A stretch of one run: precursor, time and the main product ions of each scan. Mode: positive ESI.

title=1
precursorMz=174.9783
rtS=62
Ion m/z;Height
156.961;100
142.961;58
155.896;58
151.020;49
107.951;46
148.890;46
122.946;44
138.952;44
89.940;43
97.958;43

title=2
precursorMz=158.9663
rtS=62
Ion m/z;Height
106.961;100
142.980;84
88.952;83
133.973;62
156.964;61
112.956;44

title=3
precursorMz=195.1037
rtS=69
Ion m/z;Height
174.986;100
138.964;56
157.079;55
142.985;49
98.955;47
106.039;47
121.096;47
154.934;46
175.020;45
116.968;43

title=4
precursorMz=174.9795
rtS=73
Ion m/z;Height
138.952;100
156.960;82
120.960;30
116.979;28
137.965;26
156.980;26
120.940;26
140.948;26
133.976;25
139.950;25

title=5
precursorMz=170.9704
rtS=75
Ion m/z;Height
116.930;100
152.951;53
170.973;51
117.935;50
116.966;49
124.973;49
140.943;42
134.938;40
128.062;36
129.098;31

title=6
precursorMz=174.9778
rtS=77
Ion m/z;Height
174.975;100
156.962;90
138.955;53
140.957;47
61.087;34
122.948;29
134.947;29
139.964;29
168.952;29
138.958;28

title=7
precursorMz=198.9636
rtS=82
Ion m/z;Height
138.952;100
156.961;85
174.972;65
134.940;53
152.951;45
121.967;40
175.975;39
176.970;39
158.968;35
175.041;35

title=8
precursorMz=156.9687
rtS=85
Ion m/z;Height
142.987;100
133.979;81
116.976;75
106.994;70
88.955;62
134.980;56
117.072;52
130.022;52
97.956;49
88.094;46

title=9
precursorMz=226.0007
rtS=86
Ion m/z;Height
138.964;100
174.983;68
98.961;45
168.882;40
124.975;39
182.987;39
114.956;38
156.973;38
79.990;36
104.956;36

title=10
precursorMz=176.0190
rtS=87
Ion m/z;Height
138.952;100
158.956;40
113.961;30
124.080;26
140.955;23
156.958;23
120.951;21
141.949;20
117.982;20
122.950;18

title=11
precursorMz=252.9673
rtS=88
Ion m/z;Height
216.935;100
234.943;61
72.936;54
134.945;54
198.930;53
200.948;47
160.901;46
174.980;43
156.063;42
198.913;38

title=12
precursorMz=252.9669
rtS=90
Ion m/z;Height
216.938;100
234.954;99
198.932;43
95.087;36
160.914;35
200.920;35
236.938;35
183.906;34
174.989;33
242.884;33

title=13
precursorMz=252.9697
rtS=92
Ion m/z;Height
198.928;100
234.946;85
216.920;66
216.941;65
236.945;44
173.930;32
206.906;32
230.941;32
232.945;32
150.966;29

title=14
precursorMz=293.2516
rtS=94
Ion m/z;Height
160.129;100
123.038;53
140.108;49
188.021;48
158.116;44
272.917;44
254.938;40
189.089;38
196.886;37
236.959;37

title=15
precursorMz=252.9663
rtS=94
Ion m/z;Height
216.943;100
234.948;40
200.941;23
177.921;21
140.002;19
191.944;19
167.916;19
201.956;19
217.933;19
136.920;18

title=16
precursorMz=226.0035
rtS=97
Ion m/z;Height
120.954;100
138.961;58
192.960;57
174.984;56
114.956;51
158.973;49
156.973;47
116.930;42
102.969;34
146.936;33

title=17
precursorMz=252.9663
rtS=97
Ion m/z;Height
234.948;100
198.925;86
216.946;64
133.911;50
213.912;38
161.055;33
130.959;32
211.931;31
214.954;31
236.910;30

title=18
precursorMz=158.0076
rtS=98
Ion m/z;Height
106.963;100
106.989;88
112.112;57
115.963;56
134.975;56
142.986;54
131.970;50
124.975;49
134.942;49
144.091;46

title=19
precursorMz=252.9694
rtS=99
Ion m/z;Height
216.940;100
234.949;94
115.963;47
95.089;43
183.911;40
198.928;40
236.947;37
156.989;36
115.007;35
130.943;35

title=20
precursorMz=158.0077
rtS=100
Ion m/z;Height
133.980;100
97.958;90
106.993;75
88.956;58
115.965;55
124.973;55
52.906;54
116.968;54
134.947;53
110.071;49

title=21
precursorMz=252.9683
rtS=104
Ion m/z;Height
234.952;100
198.932;77
158.908;39
230.926;38
209.919;36
231.940;36
237.180;36
185.155;34
199.931;34
176.910;34

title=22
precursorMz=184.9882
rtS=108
Ion m/z;Height
138.963;100
106.959;78
116.970;72
95.085;70
148.959;64
88.956;48
124.975;43
134.961;38
142.985;37
166.958;35

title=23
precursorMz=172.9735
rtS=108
Ion m/z;Height
156.963;100
138.952;71
134.940;66
152.953;44
157.966;34
113.005;34
116.934;33
154.085;32
80.949;31
124.970;31

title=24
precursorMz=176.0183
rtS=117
Ion m/z;Height
138.953;100
106.993;87
156.964;77
133.927;62
112.935;61
75.104;50
155.035;50
87.939;48
115.969;48
116.984;47

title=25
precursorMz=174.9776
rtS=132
Ion m/z;Height
156.964;100
120.951;87
138.954;74
164.981;66
173.117;56
141.071;53
96.938;52
109.079;48
157.955;47
130.954;46

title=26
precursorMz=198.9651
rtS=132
Ion m/z;Height
156.964;100
138.954;86
174.970;59
140.948;27
158.969;24
122.945;22
169.079;21
180.944;19
188.969;19
163.907;18

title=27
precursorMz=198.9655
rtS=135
Ion m/z;Height
156.963;100
138.957;38
174.971;32
122.945;27
176.975;26
171.956;23
157.959;22
116.930;21
141.068;21
158.967;21

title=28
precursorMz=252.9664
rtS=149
Ion m/z;Height
216.941;100
234.945;92
198.929;70
235.952;61
191.941;42
208.785;42
182.925;40
120.956;36
113.092;35
134.940;33

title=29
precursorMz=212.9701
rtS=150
Ion m/z;Height
133.979;100
128.080;58
166.976;46
146.994;45
174.973;45
44.956;44
119.035;43
119.897;43
172.915;43
138.960;42

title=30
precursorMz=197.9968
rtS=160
Ion m/z;Height
120.940;100
138.952;79
157.970;46
118.853;44
140.957;44
174.977;43
176.981;43
175.973;42
122.945;41
156.972;41

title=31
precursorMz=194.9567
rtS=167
Ion m/z;Height
138.949;100
156.961;99
136.973;65
142.091;48
120.954;40
158.971;40
170.927;37
175.980;35
170.077;34
172.994;33

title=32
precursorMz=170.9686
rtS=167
Ion m/z;Height
116.931;100
134.943;50
136.944;29
117.934;22
152.952;21
118.918;17
152.970;15

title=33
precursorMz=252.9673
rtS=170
Ion m/z;Height
216.937;100
234.952;62
198.931;48
218.939;32
242.925;31
165.900;30
213.924;30
115.959;29
160.985;29
160.906;28

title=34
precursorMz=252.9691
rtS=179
Ion m/z;Height
234.951;100
216.940;34
235.942;33
182.936;21
195.103;21
191.939;21
158.926;19
180.896;19
134.943;18
140.962;18

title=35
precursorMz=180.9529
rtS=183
Ion m/z;Height
134.943;100
140.945;48
96.940;46
87.937;42
116.925;29
152.948;29

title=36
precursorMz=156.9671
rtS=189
Ion m/z;Height
106.993;100
124.973;86
116.979;70
86.972;61
115.969;53
133.981;51
142.990;50
98.993;49
120.939;47
117.980;45

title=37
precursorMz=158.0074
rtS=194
Ion m/z;Height
124.970;100
125.971;47
88.961;46
134.940;45
116.927;40
122.934;39
101.947;37
115.052;36
133.982;35
136.971;35

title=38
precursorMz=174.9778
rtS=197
Ion m/z;Height
138.951;100
174.976;47
88.956;36
140.957;36
120.953;36
125.006;34
110.008;31
156.963;31
94.897;30
141.956;27

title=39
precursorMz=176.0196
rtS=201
Ion m/z;Height
156.965;100
138.952;84
124.974;55
139.962;50
95.050;50
157.973;48
98.961;43
132.907;42
134.939;41
92.897;38

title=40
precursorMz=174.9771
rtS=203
Ion m/z;Height
120.952;100
156.960;80
133.977;65
123.958;58
138.951;58
158.974;55
70.891;50
157.959;50
106.992;48
156.992;43

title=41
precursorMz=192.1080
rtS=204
Ion m/z;Height
122.060;100
181.078;95
149.084;86
150.093;83
192.106;82
134.059;67
107.070;56
108.081;49
168.916;45
175.092;44

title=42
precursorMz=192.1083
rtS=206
Ion m/z;Height
134.059;100
150.092;72
108.081;53
118.944;43
125.951;42
107.070;41
106.068;40
181.075;40
116.927;35
121.083;34

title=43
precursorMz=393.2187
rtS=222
Ion m/z;Height
149.025;100
193.990;93
259.917;85
358.137;85
218.074;84
174.976;82
273.891;76
323.244;73
375.892;73
216.080;71

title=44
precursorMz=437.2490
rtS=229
Ion m/z;Height
346.419;100
325.808;95
338.039;95
136.078;91
119.048;90
374.216;84
332.245;83
372.781;78
163.149;76
285.115;76

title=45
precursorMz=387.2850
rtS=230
Ion m/z;Height
178.121;100
206.127;81
205.129;78
300.931;57
159.096;56
183.038;50
366.364;48
197.932;44
282.878;44
140.983;43

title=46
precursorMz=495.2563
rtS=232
Ion m/z;Height
374.900;100
396.843;88
243.108;82
141.115;70
265.115;68
198.137;63
429.802;58
269.165;57
271.147;55
130.092;52

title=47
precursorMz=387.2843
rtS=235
Ion m/z;Height
205.132;100
178.123;46
238.940;34
218.972;26
318.908;26
359.275;25
237.220;24
305.983;24
271.099;23
333.876;22

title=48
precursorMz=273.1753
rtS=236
Ion m/z;Height
234.950;100
239.128;46
227.017;41
216.948;39
171.109;37
251.073;37
158.963;36
177.910;35
107.083;34
244.930;33

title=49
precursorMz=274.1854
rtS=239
Ion m/z;Height
186.119;100
185.121;96
198.126;58
234.953;48
114.044;39
169.105;37
162.952;36
200.108;36
105.073;35
203.095;32

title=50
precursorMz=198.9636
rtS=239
Ion m/z;Height
138.956;100
156.973;68
174.978;59
158.986;52
157.981;34
121.947;34
134.943;33
95.035;31
135.941;31
168.967;30

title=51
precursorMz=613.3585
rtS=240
Ion m/z;Height
517.833;100
565.950;98
185.110;96
343.819;96
169.991;94
370.820;92
432.829;92
432.870;86
512.038;80
343.052;78

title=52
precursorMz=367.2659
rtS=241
Ion m/z;Height
185.116;100
178.119;49
127.035;35
186.116;33
333.869;31
212.990;29
266.050;29
282.944;29
190.057;28
254.853;28

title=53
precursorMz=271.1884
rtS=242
Ion m/z;Height
198.128;100
185.120;69
197.115;38
227.161;35
198.174;30
203.928;27
226.159;27
234.954;27
156.895;26
157.934;26

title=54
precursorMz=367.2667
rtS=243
Ion m/z;Height
185.113;100
247.091;26
185.039;22
271.932;22
167.028;21
157.057;21
199.147;21
241.074;20
258.114;19
110.071;18

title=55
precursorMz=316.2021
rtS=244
Ion m/z;Height
132.100;100
145.056;70
210.901;70
105.074;61
178.123;61
205.133;61
278.901;61
259.949;60
196.147;59
239.938;54

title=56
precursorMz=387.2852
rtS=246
Ion m/z;Height
205.131;100
178.120;18
206.134;14
223.136;5
196.133;4
338.866;4
180.126;4
149.028;4
272.891;4
294.130;4

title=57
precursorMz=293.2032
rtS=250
Ion m/z;Height
230.105;100
193.118;57
212.097;57
194.085;52
248.111;42
160.131;40
273.924;39
198.128;38
156.144;32
274.135;32

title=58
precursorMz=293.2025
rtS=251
Ion m/z;Height
212.096;100
194.082;95
160.133;91
193.120;63
248.111;60
230.105;47
257.120;44
128.035;37
186.915;37
251.127;37

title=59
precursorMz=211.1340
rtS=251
Ion m/z;Height
140.040;100
175.110;67
177.955;67
97.958;63
158.081;57
142.980;54
144.969;54
194.086;54
153.022;53
146.998;49

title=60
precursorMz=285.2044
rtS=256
Ion m/z;Height
185.119;100
184.109;75
212.144;51
198.126;50
186.121;34
199.134;27
240.175;27
241.183;24
212.105;22
268.167;22

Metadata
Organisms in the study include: Acropora, Porites
Acquired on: maXis
Run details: method: maXis qTOF positive mode; extract: 70% methanol; material: coral or algae tissue disc; transect sample: A; setting: Flint island
Data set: Southern Line Islands Coral Interactions metabolome
